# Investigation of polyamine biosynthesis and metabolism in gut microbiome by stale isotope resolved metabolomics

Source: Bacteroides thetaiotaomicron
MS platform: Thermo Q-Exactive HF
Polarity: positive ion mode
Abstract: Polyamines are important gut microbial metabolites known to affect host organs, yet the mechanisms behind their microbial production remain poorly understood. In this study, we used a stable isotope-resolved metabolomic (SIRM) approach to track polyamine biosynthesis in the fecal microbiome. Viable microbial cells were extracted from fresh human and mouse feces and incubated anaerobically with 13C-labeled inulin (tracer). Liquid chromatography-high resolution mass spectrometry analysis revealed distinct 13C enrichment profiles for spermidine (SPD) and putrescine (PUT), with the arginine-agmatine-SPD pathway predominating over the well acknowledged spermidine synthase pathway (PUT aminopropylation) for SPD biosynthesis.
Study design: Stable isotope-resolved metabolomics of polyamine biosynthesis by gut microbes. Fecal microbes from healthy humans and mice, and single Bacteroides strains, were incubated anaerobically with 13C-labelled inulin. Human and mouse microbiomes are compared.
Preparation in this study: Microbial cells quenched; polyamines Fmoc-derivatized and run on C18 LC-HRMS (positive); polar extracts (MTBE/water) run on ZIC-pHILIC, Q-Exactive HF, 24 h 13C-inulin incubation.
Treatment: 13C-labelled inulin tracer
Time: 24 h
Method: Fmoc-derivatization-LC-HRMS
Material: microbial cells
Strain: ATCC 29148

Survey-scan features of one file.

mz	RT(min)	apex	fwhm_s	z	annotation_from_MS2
120.0238	0.59	1.8e7	3	-
158.0030	0.59	1.7e7	3	1
102.0134	0.60	8.1e6	2	-
120.0238	0.64	2.2e7	4	-
143.0397	0.64	1.5e7	13	1
130.0081	0.65	1.1e7	9	1
120.0238	0.69	2.1e7	7	-
90.9771	0.85	2.8e7	3	-
226.9514	0.90	1.9e8	8	1
158.9641	0.90	3.5e7	9	1
90.9772	0.90	3.5e7	7	1
294.9389	0.90	1.0e7	8	1
430.9137	0.91	5.3e7	8	1
362.9262	0.91	4.1e7	8	1
498.9011	0.91	3.1e7	7	1
702.8631	0.91	3.0e7	7	1
566.8885	0.91	2.8e7	7	1
634.8757	0.91	2.7e7	7	1
770.8504	0.91	2.6e7	8	1
838.8378	0.91	2.0e7	7	1
906.8252	0.91	1.0e7	7	1
736.8567	0.91	9.3e6	7	1
242.9255	0.92	8.5e6	7	1
104.1074	0.93	7.9e7	7	1
136.0618	0.98	2.3e7	9	1
295.9730	0.99	4.4e7	4	1
254.1611	0.99	1.9e7	11	1
499.9352	0.99	1.1e7	4	1
431.9478	0.99	1.1e7	3	1
364.9945	1.02	2.1e7	5	1
268.1040	1.04	9.4e6	15	1	C10H13N5O4 [M+H]+
121.0650	1.04	1.1e7	12	1
297.0070	1.05	5.0e7	9	1
708.0335	1.05	8.3e6	7	1
159.9981	1.07	3.9e8	10	1
175.9721	1.07	1.9e7	8	-
434.0159	1.08	4.0e7	8	1
571.0247	1.08	3.0e7	7	1
430.2436	1.08	1.1e7	11	1
613.3405	1.09	1.1e7	10	1
569.3144	1.10	2.7e7	10	1
393.2094	1.11	1.2e8	11	1
437.2358	1.11	1.0e8	11	1
349.1833	1.11	9.3e7	11	1
305.1571	1.11	5.1e7	12	1
525.2882	1.11	4.9e7	11	1
261.1309	1.11	2.7e7	11	-
251.1503	1.11	9.8e6	13	1
270.1924	1.11	9.3e6	10	1	C12H24N5O2+
453.2097	1.11	8.9e6	11	-
166.0863	1.12	1.7e8	13	1	C9H12NO2+
481.2620	1.12	7.7e7	11	1
311.1754	1.12	3.7e7	12	1
334.1549	1.12	3.0e7	12	1	C20H20N3O2+
325.1910	1.12	2.8e7	12	-	C20H25N2O2+
263.1391	1.12	2.2e7	12	1
229.1547	1.12	2.0e7	12	1
378.1448	1.12	1.3e7	12	-
284.1006	1.12	8.8e6	12	1
250.1162	1.12	8.5e6	11	1
120.0810	1.13	1.3e8	13	1	C8H10N+
227.0791	1.13	1.3e7	9	1
103.0546	1.13	1.1e7	13	-
116.0345	1.13	8.7e6	18	-
188.0707	1.13	7.7e7	13	1
529.0371	1.13	8.1e6	20	1
205.0972	1.14	5.3e7	14	1	Tryptophan, C11H12N2O2 [M+H]+
169.0972	1.14	2.3e7	16	1
155.0815	1.19	4.0e7	18	1	C7H10N2O2 [M+H]+
199.1078	1.19	8.8e6	17	-
197.1285	1.23	1.9e7	17	-
261.1234	1.23	1.2e7	19	1	C14H17N2O3+
171.1129	1.23	1.1e7	19	-
185.1285	1.23	9.1e6	17	-	C9H17N2O2+
255.0193	1.25	8.5e6	17	1
199.0295	1.37	9.2e6	27	-
227.0244	1.38	1.2e7	27	-
158.0030	1.48	1.4e7	9	-
130.0081	1.48	8.1e6	4	-
120.0238	1.54	1.8e7	12	-
181.0649	1.54	9.5e6	135	-	C13H9O+
166.0864	1.61	2.0e7	14	-	C9H12NO2+
120.0810	1.61	1.6e7	7	-	C8H10N+
130.0081	1.61	1.2e7	11	-
120.0239	1.62	2.0e7	5	-
158.0030	1.62	2.0e7	8	-
120.0239	1.66	1.9e7	2	-
130.0081	1.78	1.2e7	8	-
130.0081	1.93	1.3e7	9	-
120.0238	1.96	2.3e7	21	1
130.0081	2.06	1.3e7	5	1
102.0135	2.06	8.6e6	3	1
158.0030	2.12	2.5e7	45	-
205.0973	2.20	1.2e7	15	1	Tryptophan, C11H12N2O2 [M+H]+
188.0707	2.22	1.8e7	15	1
130.0081	2.28	1.4e7	6	-
102.0135	2.28	8.9e6	2	-
158.0029	2.44	2.3e7	5	-
120.0238	2.46	2.5e7	44	-
130.0081	2.46	1.3e7	13	-
102.0134	2.46	9.0e6	5	-
158.0030	2.55	2.3e7	7	-
130.0081	2.55	1.2e7	7	-
130.0081	2.66	1.2e7	8	-
158.0030	2.75	2.3e7	12	-
130.0081	2.80	1.2e7	4	-
120.0238	2.80	2.1e7	4	-
120.0238	2.87	2.2e7	6	-
130.0081	2.87	1.2e7	3	-
130.0081	2.90	1.3e7	9	-
158.0029	2.94	2.6e7	32	-
102.0134	3.00	8.1e6	7	-
102.0135	3.12	8.5e6	9	-
261.1235	3.16	8.9e6	27	1	cyclo(tyrosyl-prolyl), C14H16N2O3 [M+H]+
197.1286	3.33	1.7e7	23	1
130.0081	3.42	1.1e7	9	-
120.0238	3.45	2.0e7	7	-
232.0220	3.45	1.1e7	39	1
344.2279	3.54	1.0e7	11	-	C14H30O8 [M+NH4]+
120.0238	3.61	2.1e7	4	-
130.0081	3.61	1.2e7	4	-
102.0134	3.63	8.1e6	5	-
227.1390	3.64	1.2e7	14	1	cyclo(L-Leu-L-4-Hyp), C11H18N2O3 [M+H]+
158.0029	3.67	2.5e7	19	-
130.0081	3.69	1.2e7	9	-
158.0029	3.77	2.7e7	8	-
185.1286	3.84	1.5e7	14	1
130.0081	3.84	1.3e7	7	-
102.0135	3.84	8.9e6	5	-
416.2855	3.86	1.2e7	9	1
371.2277	3.86	1.0e7	10	1
388.2542	3.87	2.0e7	10	1
158.0030	3.88	2.7e7	11	-
90.5264	3.91	8.7e6	13	-
120.0238	3.94	2.0e7	4	-
102.0135	3.94	8.1e6	4	-
130.0081	3.97	1.2e7	4	-
120.0238	4.07	2.2e7	21	-
102.0135	4.07	8.8e6	6	-
130.0081	4.09	1.3e7	15	-
460.3116	4.12	1.1e7	9	1	C20H46NO10+
415.2538	4.12	1.1e7	9	1
432.2804	4.13	2.6e7	9	1
102.0134	4.18	9.0e6	13	-
476.3067	4.29	2.1e7	9	1
130.0081	4.31	1.1e7	5	-
211.1442	4.39	8.8e7	37	1
102.0135	4.39	9.2e6	8	-
120.0239	4.40	2.0e7	20	-
130.0081	4.42	1.1e7	2	-
520.3331	4.49	1.4e7	10	-	C22H46O12 [M+NH4]+
130.0081	4.50	1.2e7	5	-
102.0135	4.50	8.6e6	5	-
430.2437	4.51	1.6e7	8	1
158.0030	4.53	2.8e7	51	-
130.0081	4.58	1.1e7	9	-
564.3591	4.60	9.2e6	9	1	C24H50O13 [M+NH4]+
102.0135	4.60	8.1e6	3	-
102.0135	4.70	8.7e6	6	-
120.0239	4.71	2.0e7	11	-
130.0081	4.71	1.1e7	2	-
102.0135	4.75	8.4e6	4	-
130.0081	4.82	1.1e7	4	-
90.5264	4.82	8.3e6	15	-
102.0135	4.84	8.2e6	6	-
120.0239	4.90	1.7e7	5	-
130.0081	4.90	1.1e7	5	-
245.1286	4.93	1.0e8	29	1
130.0081	4.96	1.0e7	6	-
158.0030	4.99	2.6e7	14	-
120.0239	5.03	1.6e7	2	-
102.0135	5.05	8.6e6	13	-
90.5264	5.09	8.8e6	6	-
158.0029	5.12	2.6e7	11	-
213.1598	5.12	2.5e7	16	1
90.5264	5.20	1.1e7	6	-
130.0081	5.21	1.1e7	9	-
130.0081	5.29	9.2e6	7	-
90.5264	5.30	9.8e6	5	-
99.5316	5.33	9.6e6	55	-
90.5264	5.34	1.2e7	7	-
214.0499	5.42	1.2e7	19	1
378.1448	5.45	4.9e7	10	1	C21H20N3O4+
90.5264	5.54	1.1e7	6	-
334.1549	5.60	1.8e8	10	1	C20H20N3O2+
120.0238	5.60	8.3e6	4	-
338.0967	5.63	4.5e7	18	1	C15H17FN3O3S+
311.1752	5.64	2.0e8	10	1
266.0604	5.64	1.2e7	30	1
99.5316	5.64	1.2e7	23	-
238.0655	5.64	9.0e6	32	1
248.0498	5.65	3.1e7	33	1
356.1073	5.65	2.1e7	16	1
349.1911	5.71	1.1e7	11	1	C22H25N2O2+
99.5316	5.76	1.2e7	7	-
90.5264	5.76	1.1e7	15	-
120.0238	5.76	1.1e7	8	-
325.1908	5.79	5.5e8	9	1	C20H25N2O2+
179.0856	5.79	1.9e7	20	1
120.0238	5.85	1.3e7	6	-
